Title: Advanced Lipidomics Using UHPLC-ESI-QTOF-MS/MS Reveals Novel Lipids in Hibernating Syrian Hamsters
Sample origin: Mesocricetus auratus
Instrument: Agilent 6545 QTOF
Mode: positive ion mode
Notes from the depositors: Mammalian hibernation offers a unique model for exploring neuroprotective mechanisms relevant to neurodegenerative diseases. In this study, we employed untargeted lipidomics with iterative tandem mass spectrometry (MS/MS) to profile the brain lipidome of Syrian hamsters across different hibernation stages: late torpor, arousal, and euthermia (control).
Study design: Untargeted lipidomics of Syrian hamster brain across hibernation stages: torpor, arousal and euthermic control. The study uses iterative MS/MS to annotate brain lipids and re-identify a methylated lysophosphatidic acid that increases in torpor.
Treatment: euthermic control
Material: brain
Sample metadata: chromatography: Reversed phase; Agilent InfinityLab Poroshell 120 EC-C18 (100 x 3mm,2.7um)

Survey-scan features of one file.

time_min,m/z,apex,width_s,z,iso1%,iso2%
2.93,715.489,5.8e2,4,-,-,-
2.95,435.285,2.2e3,4,-,-,-
2.95,315.253,2.0e3,4,-,-,-
2.95,373.307,1.1e3,5,-,-,-
2.95,674.461,9.1e2,4,-,-,-
2.95,592.260,6.0e2,4,-,-,-
2.96,493.340,7.7e2,4,-,-,-
2.98,403.284,1.8e3,5,-,-,-
2.98,441.240,1.2e3,4,-,-,-
3.00,311.236,7.5e2,4,-,-,-
3.01,435.333,1.3e3,6,-,-,-
3.01,427.301,5.3e2,15,-,-,-
3.03,548.371,1.9e3,7,1,38,-
3.03,493.385,1.7e3,5,-,-,-
3.05,552.330,1.4e3,5,1,29,-
3.06,510.355,5.0e3,5,1,26,-
3.06,482.361,1.5e3,5,-,-,-
3.08,468.389,4.8e3,114,-,-,-
3.08,396.310,1.7e3,6,-,-,-
3.08,379.284,1.6e3,5,-,-,-
3.08,595.201,1.4e3,4,1,49,-
3.08,417.240,9.9e2,4,-,-,-
3.08,431.312,9.3e2,4,-,-,-
3.08,397.311,7.7e2,4,-,-,-
3.10,371.101,3.4e3,4,1,39,27
3.10,554.176,2.9e3,4,1,44,42
3.10,482.262,2.8e3,5,-,-,-
3.10,564.265,7.7e2,5,-,-,-
3.11,461.285,3.8e3,8,-,-,-
3.11,395.305,1.6e3,6,-,-,-
3.11,385.178,6.7e2,126,-,-,-
3.11,383.215,5.6e2,4,-,-,-
3.13,339.252,8.2e2,6,-,-,-
3.15,468.309,1.4e3,5,1,41,-
3.16,506.324,1.2e3,12,1,28,-
3.18,659.512,7.5e2,69,-,-,-
3.18,345.278,5.3e2,11,-,-,-
3.20,286.274,2.6e3,5,1,24,-
3.20,536.372,1.2e3,6,-,-,-
3.20,322.272,9.6e2,4,-,-,-
